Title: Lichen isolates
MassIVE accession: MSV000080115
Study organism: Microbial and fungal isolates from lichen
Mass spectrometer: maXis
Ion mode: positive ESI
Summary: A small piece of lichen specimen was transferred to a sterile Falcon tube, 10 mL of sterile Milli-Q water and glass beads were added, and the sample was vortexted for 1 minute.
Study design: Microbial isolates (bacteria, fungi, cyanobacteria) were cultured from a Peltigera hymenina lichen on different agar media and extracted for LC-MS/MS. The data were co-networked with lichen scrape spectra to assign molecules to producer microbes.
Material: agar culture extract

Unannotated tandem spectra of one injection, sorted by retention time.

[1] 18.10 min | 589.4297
61.087; 0.102
143.865; 0.078
149.027; 0.088
149.092; 0.078
157.100; 0.090
173.067; 0.074
177.127; 0.074
219.050; 0.078
226.951; 0.088
337.258; 0.078
393.310; 0.076
429.884; 0.090
488.559; 0.079
502.047; 0.084
529.747; 0.097
550.469; 0.078
575.501; 0.090
589.423; 1.000

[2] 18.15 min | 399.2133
107.088; 0.081
158.894; 0.071
161.092; 0.078
167.070; 0.075
178.119; 0.078
208.801; 0.062
252.918; 0.058
266.962; 0.069
307.187; 0.072
328.251; 0.064
340.365; 0.071
342.300; 0.064
343.202; 0.058
373.768; 0.074
383.189; 0.062
397.318; 0.123
397.450; 0.068
399.208; 1.000

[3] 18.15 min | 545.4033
134.028; 0.081
157.173; 0.070
213.931; 0.085
220.949; 0.085
293.209; 0.074
302.927; 0.070
303.913; 0.074
304.915; 0.096
347.244; 0.106
431.302; 0.067
449.352; 0.094
496.982; 0.090
501.331; 0.076
527.776; 0.074
542.804; 0.151
543.103; 0.092
543.457; 0.074
545.404; 1.000

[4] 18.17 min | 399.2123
150.125; 0.037
157.145; 0.028
158.962; 0.031
207.110; 0.032
243.056; 0.035
253.294; 0.029
265.960; 0.057
266.964; 0.028
272.830; 0.029
283.261; 0.027
300.285; 0.031
303.127; 0.035
329.238; 0.041
336.067; 0.041
394.005; 0.026
396.308; 0.026
397.168; 0.034
399.210; 1.000

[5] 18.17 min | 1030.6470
129.987; 0.035
379.919; 0.037
399.225; 0.045
441.278; 0.040
463.283; 0.045
568.442; 0.033
690.390; 0.037
708.413; 0.034
774.122; 0.047
786.456; 0.045
787.439; 0.039
787.513; 0.034
830.988; 0.034
906.649; 0.036
942.260; 0.034
957.220; 0.039
1016.638; 0.035
1030.637; 1.000

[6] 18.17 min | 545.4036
84.097; 0.140
147.118; 0.114
173.081; 0.122
303.921; 0.079
304.917; 0.082
330.794; 0.101
397.053; 0.109
399.210; 0.129
400.218; 0.118
417.191; 0.105
432.670; 0.088
474.822; 0.109
477.845; 0.079
511.299; 0.092
527.441; 0.124
527.651; 0.079
542.336; 0.109
545.397; 1.000

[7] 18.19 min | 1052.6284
265.954; 0.047
371.145; 0.046
373.334; 0.047
443.909; 0.049
518.467; 0.049
688.416; 0.047
690.481; 0.051
710.456; 0.058
711.448; 0.052
773.692; 0.056
1030.642; 0.070
1031.620; 0.050
1032.610; 0.050
1034.594; 0.146
1034.613; 0.073
1035.609; 0.123
1049.616; 0.071
1052.619; 1.000

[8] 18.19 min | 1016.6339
213.105; 0.085
231.158; 0.071
319.953; 0.076
332.880; 0.081
350.233; 0.090
430.906; 0.076
441.271; 0.148
469.939; 0.076
621.880; 0.089
637.763; 0.071
685.448; 0.095
794.232; 0.076
862.600; 0.079
892.628; 0.077
925.699; 0.071
1012.663; 0.127
1013.671; 0.081
1016.629; 1.000

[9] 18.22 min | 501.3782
114.054; 0.089
154.161; 0.075
195.181; 0.071
199.176; 0.103
226.947; 0.130
232.979; 0.089
324.215; 0.143
352.266; 0.086
427.322; 0.100
465.367; 0.090
471.866; 0.073
485.074; 0.075
490.838; 0.073
497.537; 0.083
499.239; 0.083
499.343; 0.121
499.362; 0.105
501.378; 1.000

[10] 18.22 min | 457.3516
167.035; 0.050
190.246; 0.071
192.065; 0.052
217.072; 0.046
288.336; 0.049
333.908; 0.048
372.089; 0.063
383.314; 0.046
399.351; 0.052
406.986; 0.049
414.201; 0.046
418.352; 0.053
420.332; 0.055
432.680; 0.063
447.674; 0.064
454.909; 0.056
455.308; 0.188
457.348; 1.000

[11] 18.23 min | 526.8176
197.973; 0.083
226.947; 0.083
231.071; 0.071
338.144; 0.086
350.169; 0.071
356.169; 0.088
406.252; 0.090
420.243; 0.083
421.226; 0.068
439.258; 0.066
463.267; 0.081
464.248; 0.109
497.315; 0.070
523.808; 0.075
524.283; 0.071
525.291; 0.141
526.814; 1.000

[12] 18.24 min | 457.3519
116.956; 0.049
175.132; 0.038
279.329; 0.043
308.193; 0.049
329.167; 0.038
340.244; 0.049
352.923; 0.044
367.198; 0.041
390.391; 0.054
395.373; 0.041
414.278; 0.038
417.322; 0.061
434.129; 0.039
435.324; 0.050
454.140; 0.044
455.279; 0.071
455.314; 0.119
457.348; 1.000

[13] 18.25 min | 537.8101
141.126; 0.116
160.971; 0.097
226.953; 0.087
270.276; 0.105
288.166; 0.091
309.116; 0.099
355.065; 0.085
365.240; 0.085
387.157; 0.085
404.912; 0.099
445.411; 0.091
457.186; 0.085
469.913; 0.089
487.206; 0.087
534.799; 0.114
535.295; 0.132
536.291; 0.118
537.806; 1.000

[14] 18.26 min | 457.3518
133.089; 0.033
134.069; 0.045
243.067; 0.038
270.177; 0.035
337.145; 0.036
342.225; 0.040
387.181; 0.042
402.896; 0.043
403.256; 0.038
409.983; 0.033
435.345; 0.032
454.420; 0.055
455.226; 0.044
455.270; 0.111
455.310; 0.117
457.349; 1.000

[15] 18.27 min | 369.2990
109.105; 0.067
138.128; 0.053
184.884; 0.071
192.186; 0.052
250.965; 0.056
267.808; 0.080
268.936; 0.055
298.329; 0.067
304.921; 0.052
309.176; 0.095
314.945; 0.056
328.720; 0.059
339.103; 0.061
356.077; 0.071
367.217; 0.056
367.286; 0.053
367.370; 0.059
369.297; 1.000

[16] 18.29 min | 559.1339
184.870; 0.066
217.107; 0.061
279.109; 0.066
301.055; 0.053
310.265; 0.054
330.878; 0.050
347.240; 0.066
351.134; 0.049
425.140; 0.055
489.282; 0.055
493.359; 0.050
497.434; 0.061
500.146; 0.059
555.873; 0.064
556.318; 0.055
556.477; 0.061
557.422; 0.095
559.130; 1.000

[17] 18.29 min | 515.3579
146.882; 0.061
199.179; 0.065
221.082; 0.054
228.199; 0.051
237.081; 0.052
242.921; 0.078
255.084; 0.061
267.238; 0.054
346.192; 0.056
452.292; 0.063
459.270; 0.063
481.294; 0.060
485.319; 0.066
501.831; 0.060
502.835; 0.059
505.219; 0.056
513.362; 0.061
515.356; 1.000

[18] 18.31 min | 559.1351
226.956; 0.054
264.143; 0.054
334.396; 0.050
337.146; 0.051
365.781; 0.055
382.854; 0.058
401.867; 0.068
429.090; 0.054
430.914; 0.048
457.344; 0.061
461.350; 0.054
485.530; 0.093
488.915; 0.048
529.859; 0.057
556.412; 0.050
557.343; 0.072
557.495; 0.082
559.130; 1.000

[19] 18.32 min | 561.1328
160.931; 0.129
232.055; 0.071
239.161; 0.073
269.253; 0.075
306.226; 0.067
353.242; 0.069
355.036; 0.066
430.913; 0.084
445.231; 0.071
477.199; 0.075
503.374; 0.084
521.413; 0.086
531.386; 0.066
538.262; 0.078
559.131; 1.000
559.382; 0.598
559.553; 0.144
561.130; 0.355

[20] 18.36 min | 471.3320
128.957; 0.082
129.990; 0.067
197.976; 0.067
200.950; 0.074
257.027; 0.067
265.043; 0.075
265.961; 0.222
268.936; 0.068
270.983; 0.075
293.090; 0.089
302.924; 0.091
304.922; 0.072
305.708; 0.074
390.879; 0.072
434.976; 0.077
451.358; 0.081
469.315; 0.131
471.328; 1.000

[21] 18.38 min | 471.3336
135.013; 0.055
200.946; 0.061
200.976; 0.057
226.951; 0.078
250.215; 0.061
265.903; 0.056
265.960; 0.116
266.968; 0.068
368.225; 0.056
406.224; 0.059
424.037; 0.063
425.169; 0.063
427.018; 0.067
427.199; 0.053
466.795; 0.068
468.784; 0.055
468.818; 0.079
471.330; 1.000

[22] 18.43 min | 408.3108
127.025; 0.059
150.089; 0.117
164.104; 0.079
176.064; 0.060
178.120; 0.128
180.098; 0.052
206.151; 0.168
207.152; 0.062
220.166; 0.094
221.174; 0.712
222.184; 0.126
236.159; 0.187
250.177; 1.000
251.181; 0.146
266.172; 0.253
362.306; 0.188
363.305; 0.089
406.292; 0.246

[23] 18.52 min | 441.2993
101.114; 0.063
147.121; 0.062
252.864; 0.062
267.170; 0.058
300.268; 0.058
349.719; 0.058
377.684; 0.060
382.932; 0.055
385.296; 0.073
398.332; 0.065
421.354; 0.049
428.401; 0.065
437.774; 0.079
438.416; 0.055
439.231; 0.112
439.370; 0.087
439.404; 0.058
441.298; 1.000

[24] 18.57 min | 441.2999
99.039; 0.045
173.079; 0.035
226.959; 0.044
266.165; 0.041
306.355; 0.036
347.062; 0.040
359.346; 0.036
371.175; 0.067
379.357; 0.042
383.224; 0.036
421.354; 0.049
438.237; 0.079
438.296; 0.042
438.347; 0.044
439.234; 0.038
439.287; 0.071
439.370; 0.139
441.295; 1.000

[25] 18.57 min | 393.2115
87.074; 0.071
109.107; 0.104
158.962; 0.074
173.092; 0.059
183.019; 0.064
186.886; 0.064
186.987; 0.084
281.265; 0.072
288.136; 0.071
293.253; 0.062
305.798; 0.079
324.691; 0.059
347.125; 0.061
358.750; 0.074
375.891; 0.092
391.165; 0.061
391.279; 0.071
393.209; 1.000

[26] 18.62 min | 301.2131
177.100; 0.081
206.126; 0.089
210.929; 0.069
211.936; 0.069
215.103; 0.064
227.109; 0.072
236.160; 0.078
242.977; 0.056
246.898; 0.062
247.014; 0.072
247.299; 0.067
258.251; 0.056
274.296; 0.062
292.728; 0.067
299.117; 0.075
299.161; 0.067
299.265; 0.067
301.212; 1.000

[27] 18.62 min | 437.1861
113.093; 0.671
167.075; 0.589
182.895; 0.712
197.982; 0.685
284.284; 0.630
290.149; 0.657
301.208; 0.890
313.161; 0.630
333.177; 0.671
339.340; 0.616
357.357; 0.698
359.285; 0.602
363.280; 0.822
369.203; 0.904
374.184; 0.630
397.760; 1.000
421.353; 0.753
435.345; 0.739

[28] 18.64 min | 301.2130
95.868; 0.034
111.039; 0.042
121.036; 0.039
190.059; 0.038
215.792; 0.046
239.151; 0.034
245.970; 0.038
259.108; 0.044
259.249; 0.044
265.159; 0.034
277.728; 0.045
282.719; 0.034
283.175; 0.035
299.142; 0.028
301.210; 1.000

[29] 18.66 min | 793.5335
101.952; 0.069
118.119; 0.060
129.989; 0.061
221.172; 0.061
265.970; 0.088
301.215; 0.060
302.704; 0.073
308.952; 0.061
337.096; 0.063
362.302; 0.071
378.191; 0.069
408.299; 0.089
430.896; 0.061
535.347; 0.063
662.066; 0.065
790.696; 0.061
791.720; 0.245
793.525; 1.000

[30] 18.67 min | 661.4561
83.927; 0.103
145.960; 0.112
180.028; 0.105
217.101; 0.090
319.230; 0.118
362.920; 0.096
373.072; 0.103
384.374; 0.090
426.101; 0.103
513.312; 0.103
523.459; 0.094
598.410; 0.096
599.462; 0.096
625.472; 0.094
657.497; 0.121
658.505; 0.096
659.522; 0.156
661.448; 1.000

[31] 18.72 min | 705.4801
158.965; 0.150
208.942; 0.062
222.232; 0.069
226.950; 0.109
244.155; 0.069
364.105; 0.063
430.794; 0.062
430.913; 0.150
464.026; 0.072
498.897; 0.063
517.688; 0.063
563.497; 0.169
564.507; 0.090
599.015; 0.097
682.430; 0.072
685.507; 0.080
693.419; 0.076
705.480; 1.000

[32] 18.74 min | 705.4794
158.963; 0.058
159.965; 0.065
226.950; 0.152
265.971; 0.052
281.155; 0.057
294.941; 0.108
362.925; 0.077
430.848; 0.052
430.904; 0.118
437.179; 0.058
564.495; 0.057
569.336; 0.066
609.273; 0.055
637.156; 0.068
641.139; 0.063
666.479; 0.066
703.607; 0.065
705.471; 1.000

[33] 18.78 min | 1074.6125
226.948; 0.181
228.960; 0.069
270.973; 0.062
347.904; 0.069
498.895; 0.062
545.242; 0.068
619.325; 0.061
657.496; 0.101
688.457; 0.080
702.830; 0.061
738.411; 0.061
873.305; 0.066
942.139; 0.063
1052.621; 0.080
1056.589; 0.198
1056.812; 0.065
1057.599; 0.208
1074.610; 1.000

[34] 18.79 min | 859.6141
160.968; 0.049
226.950; 0.107
243.945; 0.053
263.128; 0.047
270.969; 0.056
301.213; 0.056
332.890; 0.055
378.733; 0.057
430.915; 0.073
437.228; 0.064
438.198; 0.078
440.493; 0.055
441.295; 1.000
442.299; 0.416
443.303; 0.054
814.586; 0.048
854.544; 0.048
857.701; 0.049

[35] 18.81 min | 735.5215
226.947; 0.129
229.956; 0.060
261.127; 0.059
352.214; 0.062
371.161; 0.060
385.249; 0.084
530.771; 0.062
575.560; 0.065
617.476; 0.068
665.411; 0.060
665.708; 0.058
678.754; 0.068
687.003; 0.058
690.450; 0.070
698.491; 0.079
717.422; 0.066
733.545; 0.110
735.525; 1.000

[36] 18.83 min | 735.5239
203.944; 0.105
226.950; 0.218
256.973; 0.089
279.173; 0.095
285.030; 0.091
441.294; 0.135
450.323; 0.089
455.312; 0.091
533.664; 0.115
593.509; 0.089
599.195; 0.093
600.809; 0.101
642.104; 0.093
664.944; 0.117
699.978; 0.095
713.722; 0.089
719.663; 0.095
735.520; 1.000

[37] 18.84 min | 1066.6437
109.103; 0.048
158.962; 0.072
336.930; 0.044
401.947; 0.046
724.478; 0.081
760.979; 0.048
832.242; 0.048
858.344; 0.048
940.694; 0.053
1018.788; 0.048
1020.720; 0.046
1045.650; 0.051
1048.631; 0.089
1049.664; 0.044
1050.628; 0.044
1052.616; 0.094
1058.627; 0.048
1066.639; 1.000

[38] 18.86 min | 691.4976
111.118; 0.079
158.966; 0.072
226.951; 0.069
313.147; 0.069
333.410; 0.070
415.997; 0.092
433.317; 0.074
441.302; 0.070
564.649; 0.069
580.205; 0.074
607.574; 0.070
652.992; 0.077
662.466; 0.085
687.430; 0.074
688.348; 0.077
689.166; 0.164
689.476; 0.152
691.493; 1.000

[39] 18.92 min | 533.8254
277.105; 0.103
282.271; 0.109
291.222; 0.101
317.203; 0.106
366.223; 0.093
391.269; 0.101
475.291; 0.122
481.277; 0.069
487.431; 0.114
517.384; 0.095
530.445; 0.093
531.320; 0.095
531.381; 0.209
531.436; 0.111
533.821; 1.000

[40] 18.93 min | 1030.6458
199.177; 0.067
202.128; 0.064
226.815; 0.064
230.124; 0.066
246.189; 0.097
247.174; 0.063
328.189; 0.064
329.215; 0.073
634.430; 0.072
687.430; 0.067
693.409; 0.092
799.514; 0.067
1025.213; 0.064
1025.677; 0.082
1026.684; 0.077
1027.710; 0.152
1028.668; 0.082
1030.640; 1.000

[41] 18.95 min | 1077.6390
269.971; 0.155
362.908; 0.130
362.935; 0.120
419.202; 0.120
467.775; 0.117
482.420; 0.114
544.847; 0.149
627.535; 0.128
657.499; 0.226
657.534; 0.226
726.099; 0.122
921.996; 0.139
1045.649; 0.136
1061.567; 0.139
1066.637; 1.000
1067.634; 0.272
1068.652; 0.429
1069.652; 0.217

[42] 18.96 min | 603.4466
159.967; 0.035
173.079; 0.040
226.956; 0.038
270.249; 0.032
300.171; 0.038
328.976; 0.036
395.338; 0.043
401.256; 0.047
401.938; 0.034
426.923; 0.039
438.223; 0.058
438.682; 0.037
480.774; 0.032
515.339; 0.033
585.442; 0.044
601.442; 0.034
601.522; 0.054
603.444; 1.000

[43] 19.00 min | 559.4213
147.999; 0.028
177.130; 0.038
243.949; 0.028
248.857; 0.028
270.981; 0.035
339.133; 0.029
356.692; 0.028
385.206; 0.040
467.570; 0.029
488.865; 0.034
503.312; 0.029
503.875; 0.030
525.648; 0.043
540.412; 0.030
556.427; 0.038
557.018; 0.029
557.447; 0.030
559.417; 1.000

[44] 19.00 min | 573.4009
158.937; 0.095
173.082; 0.095
186.120; 0.101
221.980; 0.078
235.097; 0.078
348.135; 0.074
395.782; 0.078
431.344; 0.078
437.891; 0.083
442.307; 0.101
462.454; 0.080
507.135; 0.072
527.395; 0.071
556.455; 0.078
569.861; 0.087
571.397; 0.090
571.501; 0.150
573.395; 1.000

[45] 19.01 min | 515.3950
101.112; 0.065
131.051; 0.063
158.957; 0.068
175.036; 0.063
201.128; 0.074
215.034; 0.065
242.929; 0.061
280.142; 0.067
369.177; 0.070
379.214; 0.086
436.988; 0.065
450.306; 0.071
453.509; 0.076
499.043; 0.067
513.390; 0.067
513.661; 0.082
513.810; 0.064
515.391; 1.000

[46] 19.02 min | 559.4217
198.021; 0.018
207.188; 0.020
217.131; 0.021
226.955; 0.024
228.064; 0.016
258.110; 0.018
267.828; 0.018
309.016; 0.016
328.183; 0.016
441.222; 0.017
442.297; 0.020
494.023; 0.018
508.730; 0.021
518.962; 0.017
549.916; 0.017
557.211; 0.019
557.409; 0.018
559.419; 1.000

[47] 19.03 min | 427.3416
49.045; 0.073
158.970; 0.084
215.869; 0.084
226.282; 0.076
226.954; 0.139
273.134; 0.078
294.926; 0.071
323.033; 0.076
333.273; 0.084
357.151; 0.071
358.159; 0.075
369.319; 0.099
373.454; 0.098
374.300; 0.076
385.235; 0.180
388.220; 0.070
425.379; 0.091
427.341; 1.000

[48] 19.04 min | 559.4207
217.116; 0.025
222.083; 0.023
226.947; 0.026
244.173; 0.028
277.708; 0.026
298.908; 0.024
321.911; 0.023
357.142; 0.023
390.309; 0.027
418.742; 0.022
420.349; 0.025
425.305; 0.023
516.945; 0.023
546.764; 0.031
556.285; 0.025
556.810; 0.023
557.405; 0.031
559.416; 1.000

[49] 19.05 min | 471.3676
146.921; 0.025
197.982; 0.030
265.963; 0.038
268.968; 0.028
293.158; 0.028
302.909; 0.027
342.311; 0.028
366.684; 0.035
431.079; 0.033
441.396; 0.027
445.483; 0.027
467.173; 0.033
468.099; 0.066
468.456; 0.027
469.102; 0.083
469.287; 0.049
469.328; 0.073
471.366; 1.000

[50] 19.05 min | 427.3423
80.924; 0.053
157.001; 0.038
158.965; 0.052
164.975; 0.046
226.951; 0.161
294.762; 0.039
362.920; 0.040
370.290; 0.055
385.231; 0.057
387.252; 0.045
404.953; 0.039
425.198; 0.042
425.294; 0.064
425.732; 0.036
427.339; 1.000

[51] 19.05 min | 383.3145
189.138; 0.040
246.867; 0.032
289.696; 0.054
313.027; 0.042
314.826; 0.034
315.094; 0.035
342.178; 0.033
381.291; 0.032
381.329; 0.033
383.310; 1.000

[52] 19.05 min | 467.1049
129.992; 0.067
206.945; 0.089
221.120; 0.062
237.020; 0.082
239.906; 0.067
265.968; 0.106
302.906; 0.059
313.203; 0.082
326.203; 0.070
333.010; 0.065
386.218; 0.074
400.810; 0.059
415.742; 0.070
420.039; 0.062
447.411; 0.082
449.397; 0.065
450.441; 0.062
467.102; 1.000

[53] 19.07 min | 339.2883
96.882; 0.054
135.004; 0.081
150.132; 0.062
193.089; 0.051
211.001; 0.076
246.058; 0.060
254.115; 0.073
257.196; 0.051
301.006; 0.073
301.141; 0.051
325.082; 0.060
337.102; 0.062
337.150; 0.062
337.267; 0.083
339.285; 1.000

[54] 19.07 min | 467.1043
120.057; 0.043
141.060; 0.053
213.934; 0.046
226.953; 0.054
249.306; 0.055
260.867; 0.048
265.952; 0.055
298.800; 0.054
351.100; 0.049
362.905; 0.065
405.317; 0.054
407.411; 0.057
408.423; 0.057
421.181; 0.061
432.095; 0.059
449.391; 0.045
465.381; 0.048
467.101; 1.000

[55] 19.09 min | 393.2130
115.960; 0.064
149.020; 0.080
170.933; 0.061
174.107; 0.064
240.146; 0.066
251.165; 0.056
253.155; 0.075
270.043; 0.064
340.773; 0.055
391.204; 0.045
391.241; 0.059
393.209; 1.000

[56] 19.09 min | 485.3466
173.084; 0.050
179.863; 0.044
202.239; 0.048
220.978; 0.058
293.144; 0.068
348.090; 0.044
352.153; 0.058
368.080; 0.049
385.245; 0.090
387.052; 0.050
441.297; 0.159
442.298; 0.202
443.303; 0.084
475.747; 0.046
481.276; 0.049
482.233; 0.044
483.379; 0.094
485.342; 1.000

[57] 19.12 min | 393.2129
109.022; 0.043
149.017; 0.040
156.956; 0.036
160.118; 0.053
186.106; 0.044
209.126; 0.043
210.068; 0.035
226.947; 0.068
268.175; 0.057
270.865; 0.047
274.282; 0.037
327.073; 0.044
341.155; 0.037
347.366; 0.039
361.715; 0.044
391.187; 0.042
391.276; 0.039
393.209; 1.000

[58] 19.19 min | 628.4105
186.123; 0.086
226.953; 0.161
239.154; 0.053
254.795; 0.052
281.278; 0.050
340.364; 0.053
345.222; 0.054
377.263; 0.051
441.325; 0.055
517.226; 0.052
534.570; 0.052
548.972; 0.091
559.534; 0.070
563.464; 0.054
563.982; 0.054
609.779; 0.070
625.947; 0.059
628.407; 1.000

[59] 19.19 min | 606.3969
173.078; 0.129
174.076; 0.116
197.926; 0.070
200.956; 0.062
226.952; 0.065
227.959; 0.074
265.961; 0.060
312.042; 0.064
329.164; 0.065
336.926; 0.067
339.221; 0.070
368.959; 0.068
400.980; 0.074
441.294; 0.074
539.195; 0.064
603.409; 0.352
604.415; 0.161
606.393; 1.000

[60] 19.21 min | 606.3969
96.894; 0.073
158.970; 0.073
173.079; 0.126
205.187; 0.071
209.149; 0.073
233.111; 0.071
266.987; 0.074
344.841; 0.074
355.073; 0.088
392.210; 0.074
423.259; 0.074
469.920; 0.084
472.878; 0.073
555.858; 0.087
603.417; 0.303
603.509; 0.114
604.435; 0.107
606.395; 1.000
